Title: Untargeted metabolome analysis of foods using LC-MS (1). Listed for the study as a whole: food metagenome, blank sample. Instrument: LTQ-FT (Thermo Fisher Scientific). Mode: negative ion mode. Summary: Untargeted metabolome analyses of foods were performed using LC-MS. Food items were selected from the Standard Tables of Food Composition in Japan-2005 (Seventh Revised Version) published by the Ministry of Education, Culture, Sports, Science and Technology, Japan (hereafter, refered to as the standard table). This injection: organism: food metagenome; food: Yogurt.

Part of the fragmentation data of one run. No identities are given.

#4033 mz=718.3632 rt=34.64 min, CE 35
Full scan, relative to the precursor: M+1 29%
Dominant:
674.3563
Intermediate:
545.3947
Minor:
589.3558; 630.4169; 700.4543

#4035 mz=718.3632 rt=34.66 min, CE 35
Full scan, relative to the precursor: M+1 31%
Dominant:
674.3970
Intermediate:
545.4700
Minor:
589.3749; 630.4256; 700.4721

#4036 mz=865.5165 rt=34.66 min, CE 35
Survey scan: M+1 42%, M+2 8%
Dominant:
438.3995; 835.5779; 847.5059
Intermediate:
817.5248
Minor:
283.1707; 292.2823; 313.2933; 551.4158; 592.5230; 622.5932; 650.5383; 689.4523; 778.5818; 791.4731; 829.6516; 836.5821; 848.6310

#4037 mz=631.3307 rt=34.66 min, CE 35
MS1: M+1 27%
Dominant:
458.3640; 502.3694; 587.3735; 588.3713
Intermediate:
396.3427; 459.4487; 503.3479; 613.4020
Minor:
243.2604; 287.2203; 397.3994; 414.3513; 415.4915; 440.3038; 484.3450; 543.4030; 614.4951

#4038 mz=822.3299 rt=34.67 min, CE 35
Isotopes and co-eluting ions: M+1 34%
Dominant:
595.3337; 724.3760; 725.5054
Intermediate:
340.3320; 596.3466
Minor:
341.2401; 400.3035; 469.3935; 470.4305; 500.3921; 521.3759; 551.3624; 565.3809

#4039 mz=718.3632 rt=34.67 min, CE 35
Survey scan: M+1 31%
Dominant:
674.3835; 675.3849
Intermediate:
545.3918
Minor:
546.3912; 589.3922; 630.4802; 700.4393

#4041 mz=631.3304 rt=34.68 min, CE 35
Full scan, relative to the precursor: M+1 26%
Dominant:
458.4179; 502.3436; 587.3762
Intermediate:
396.3886
Minor:
243.1658; 414.3492; 440.2458; 484.2885; 543.4664; 613.4207

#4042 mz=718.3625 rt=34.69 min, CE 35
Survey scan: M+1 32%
Dominant:
674.3892
Intermediate:
545.3604
Minor:
589.3766; 630.5107; 700.4948

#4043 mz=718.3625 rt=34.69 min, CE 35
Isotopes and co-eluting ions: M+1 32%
Dominant:
674.3988; 675.3906
Minor:
545.3821; 546.4903; 589.3759; 630.4781; 700.3611

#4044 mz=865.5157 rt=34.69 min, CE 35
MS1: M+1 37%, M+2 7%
Dominant:
438.3140; 835.5944; 847.4851
Intermediate:
817.5794
Minor:
283.2841; 292.1584; 313.1163; 394.3548; 420.3472; 551.4331; 592.5678; 622.4688; 650.5502; 778.5495; 829.6119; 848.4667

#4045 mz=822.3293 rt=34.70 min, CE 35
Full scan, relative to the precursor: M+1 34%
Dominant:
595.3732; 724.3886; 725.3673
Intermediate:
340.2681; 596.3530
Minor:
469.3131; 470.3359; 500.4299; 551.3872; 552.4337; 565.3087; 675.3957

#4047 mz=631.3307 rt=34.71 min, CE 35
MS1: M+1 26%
Dominant:
458.4182; 502.3469; 587.3592
Intermediate:
396.3607
Minor:
243.1834; 287.2805; 414.4431; 440.2680; 484.3044; 543.4294; 613.4913

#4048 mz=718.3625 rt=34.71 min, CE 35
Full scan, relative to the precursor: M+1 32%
Dominant:
674.4016; 675.3945
Intermediate:
545.3883
Minor:
546.3651; 589.4356; 630.3757; 700.3513

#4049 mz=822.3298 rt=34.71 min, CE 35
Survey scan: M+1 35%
Dominant:
595.3328; 724.4243; 725.3765
Intermediate:
596.4429
Minor:
340.3233; 469.3881; 500.3969; 551.4755; 565.3363; 675.4179

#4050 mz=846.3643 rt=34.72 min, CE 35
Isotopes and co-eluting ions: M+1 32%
Dominant:
828.3647
Intermediate:
784.3627; 811.2427
Minor:
699.4663; 717.3483; 731.4778; 767.5363; 801.4760; 802.4482; 829.5207

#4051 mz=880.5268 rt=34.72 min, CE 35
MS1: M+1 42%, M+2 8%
Dominant:
509.4779; 765.5720; 766.5828; 862.5234
Intermediate:
510.5125; 539.4253; 624.4583; 863.4836
Minor:
265.2579; 283.3295; 438.4763; 540.4908; 580.5010; 606.4393; 607.5031; 625.4966; 747.4936; 748.6174

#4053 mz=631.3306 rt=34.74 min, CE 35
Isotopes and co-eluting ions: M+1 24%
Dominant:
458.4070; 502.3495; 587.3962
Intermediate:
396.3832
Minor:
243.2016; 287.2300; 414.4133; 440.3317; 484.2546; 543.4577; 569.4822; 613.4991

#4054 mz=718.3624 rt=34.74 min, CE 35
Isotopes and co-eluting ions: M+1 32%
Dominant:
675.4353
Intermediate:
674.7610; 676.4107
Minor:
545.3807; 546.3824; 547.3863; 590.3900; 631.4089; 701.4135

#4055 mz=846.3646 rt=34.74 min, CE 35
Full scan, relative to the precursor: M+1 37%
Dominant:
828.3176
Intermediate:
784.3877; 811.3552
Minor:
699.3874; 731.5126; 767.4521; 801.4644; 802.5031; 810.6223; 829.3860

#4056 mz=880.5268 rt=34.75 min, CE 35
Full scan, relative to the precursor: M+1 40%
Dominant:
509.4493; 765.5777; 766.5452; 862.5640
Intermediate:
510.5291; 539.3884; 624.4566; 863.5054
Minor:
283.2400; 438.3949; 491.4370; 540.4305; 580.5095; 606.4100; 625.5463; 747.5501; 748.6092

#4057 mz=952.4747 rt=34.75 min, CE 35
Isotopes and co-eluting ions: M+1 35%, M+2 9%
Dominant:
890.4894; 908.5029; 934.4199
Intermediate:
798.4783; 935.5751
Minor:
508.3924; 509.4202; 606.4089; 623.4008; 724.3882; 725.4305; 754.5657; 762.4489; 780.4866; 806.5093; 853.4243; 854.5121; 891.4586

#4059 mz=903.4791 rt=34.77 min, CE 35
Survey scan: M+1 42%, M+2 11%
Dominant:
860.4723; 861.4975
Intermediate:
816.5383
Minor:
815.7369; 817.5056; 830.4752; 842.5222; 843.6259; 874.4881; 886.4258; 887.4666

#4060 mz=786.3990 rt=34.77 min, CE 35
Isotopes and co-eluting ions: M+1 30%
Dominant:
769.5252
Intermediate:
612.4558; 744.5089; 751.4348; 756.4680; 768.4307
Minor:
241.1509; 353.3469; 370.1762; 397.3618; 526.3005; 630.4169; 641.3114; 655.4113; 657.4031; 671.4017; 733.3636; 738.4363; 750.4882

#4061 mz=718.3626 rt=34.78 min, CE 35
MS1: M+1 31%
Dominant:
675.3437
Intermediate:
676.4039
Minor:
545.3668; 546.3969; 547.4506; 589.4611; 590.4151; 631.4080; 701.4037

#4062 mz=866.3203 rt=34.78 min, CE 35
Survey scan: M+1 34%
Dominant:
639.3193; 768.3335
Intermediate:
750.3630; 835.5396
Minor:
340.3742; 438.3300; 469.4315; 524.4773; 604.3808; 609.4191; 621.2980; 622.4988; 653.4246; 724.4006; 733.4501; 738.4116; 751.4540; 817.5374; 836.6237; 847.5265; 848.4551

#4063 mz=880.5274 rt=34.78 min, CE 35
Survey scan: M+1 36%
Dominant:
509.4357; 765.5826; 766.5519; 862.5323
Intermediate:
510.4547; 539.4321; 624.4625; 863.5563
Minor:
265.1875; 283.2885; 438.4295; 540.5345; 580.5479; 606.4801; 607.5475; 625.5781; 747.5760; 748.6066

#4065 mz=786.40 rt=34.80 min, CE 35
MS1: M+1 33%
Dominant:
769.4582
Intermediate:
397.3269; 612.3828; 744.4921; 751.4826; 768.5833
Minor:
241.0597; 370.2068; 526.3489; 630.4305; 655.4317; 671.3680; 726.4623; 733.3031; 738.3766; 741.3304; 750.5705; 756.3737

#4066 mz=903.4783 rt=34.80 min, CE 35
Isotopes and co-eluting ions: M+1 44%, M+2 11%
Dominant:
860.4711
Intermediate:
816.5721; 861.5034
Minor:
815.7254; 817.5143; 830.6418; 842.4687; 874.4394; 875.5695; 886.5048; 887.4919

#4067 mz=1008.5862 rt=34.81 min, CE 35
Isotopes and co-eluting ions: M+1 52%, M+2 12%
Dominant:
509.4893; 667.4860; 893.6852; 990.5216
Intermediate:
624.4405; 875.5593
Minor:
606.4854; 637.5817; 649.3954; 748.3934; 752.5677; 765.6038; 876.5498; 972.6432; 973.6133; 991.5074

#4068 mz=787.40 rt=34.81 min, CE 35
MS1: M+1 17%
Dominant:
769.5162; 770.5123
Intermediate:
612.3840; 751.5045; 768.7144
Minor:
241.2243; 353.2612; 370.2838; 397.3148; 398.2819; 526.3351; 613.4975; 630.4414; 655.3687; 739.4886; 744.3889; 745.5676; 750.6442; 752.4824; 756.4807; 757.5287

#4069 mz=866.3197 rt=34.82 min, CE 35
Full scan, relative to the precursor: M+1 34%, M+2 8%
Dominant:
639.3162; 768.3771
Intermediate:
750.3580
Minor:
340.3166; 438.3735; 469.4075; 524.3015; 584.3839; 595.4498; 604.3583; 609.3534; 621.3211; 653.3279; 733.3494; 738.3104; 751.3893; 835.5815; 836.5788; 847.5357; 848.3646

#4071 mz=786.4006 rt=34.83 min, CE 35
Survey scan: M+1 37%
Dominant:
769.4576
Intermediate:
612.4166; 744.4612; 751.4843; 768.5869
Minor:
370.3262; 397.2734; 526.3478; 630.4745; 655.4407; 738.4324; 750.4664; 756.4722

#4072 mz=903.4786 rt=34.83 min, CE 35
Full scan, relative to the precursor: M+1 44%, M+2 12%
Dominant:
860.4557
Intermediate:
816.5222; 861.4699
Minor:
815.6226; 817.6088; 830.5120; 842.4639; 843.5270; 874.4563; 875.5552; 886.4793; 887.4785

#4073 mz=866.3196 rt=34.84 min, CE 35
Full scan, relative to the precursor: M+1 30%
Dominant:
639.3392; 768.3973
Intermediate:
751.5037
Minor:
340.3365; 438.4025; 469.3887; 524.3414; 595.4355; 604.4526; 609.4782; 621.3002; 622.4366; 653.4010; 733.5927; 738.4033; 750.4957; 835.5842; 836.5422; 847.6050; 848.5676

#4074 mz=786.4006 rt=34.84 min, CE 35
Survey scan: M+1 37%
Dominant:
769.4752; 770.4170
Intermediate:
612.4063; 744.4636; 751.4863; 768.6034
Minor:
241.1640; 352.1770; 370.2708; 397.3057; 526.3373; 613.4442; 630.4922; 655.4366; 745.5457; 750.5665; 752.4340; 756.4523

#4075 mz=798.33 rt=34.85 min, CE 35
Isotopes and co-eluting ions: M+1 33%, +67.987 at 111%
Dominant:
453.3582; 483.3287; 527.2898; 571.4188; 700.3727; 754.4828; 768.5198
Intermediate:
656.3981; 724.6097; 780.4212
Minor:
300.2454; 330.2648; 331.3334; 374.2248; 432.4343; 438.3407; 476.3438; 482.2765; 682.4364; 736.4737; 781.4277

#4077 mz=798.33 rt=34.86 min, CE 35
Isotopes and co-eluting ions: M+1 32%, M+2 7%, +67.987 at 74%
Dominant:
453.3751; 483.3673; 527.3153; 571.4091; 700.3866; 754.5389; 768.4623
Intermediate:
656.4719; 724.5184; 780.3913
Minor:
300.2914; 330.2167; 331.2020; 370.2488; 374.0815; 432.2797; 438.3541; 476.3129; 482.2913; 682.4258; 736.5228; 750.5061; 781.4115

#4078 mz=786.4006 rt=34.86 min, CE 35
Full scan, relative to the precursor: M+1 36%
Dominant:
769.4470; 770.4686
Intermediate:
612.3633; 751.5028; 768.6595
Minor:
352.2319; 370.2920; 397.2993; 398.3771; 526.2800; 613.4442; 630.3962; 655.3647; 744.4901; 745.5408; 750.4191; 752.4537; 757.4283

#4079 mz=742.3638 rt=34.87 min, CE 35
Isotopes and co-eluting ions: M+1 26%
Dominant:
712.4095
Intermediate:
583.4556; 613.4031; 724.4334
Minor:
340.2529; 469.2920; 565.3242; 595.3614; 694.4797; 698.4828

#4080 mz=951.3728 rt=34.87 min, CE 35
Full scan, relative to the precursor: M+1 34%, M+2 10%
Dominant:
724.4430; 853.4114; 933.3842
Intermediate:
835.3885
Minor:
680.4413; 694.3870; 706.4383; 823.4296
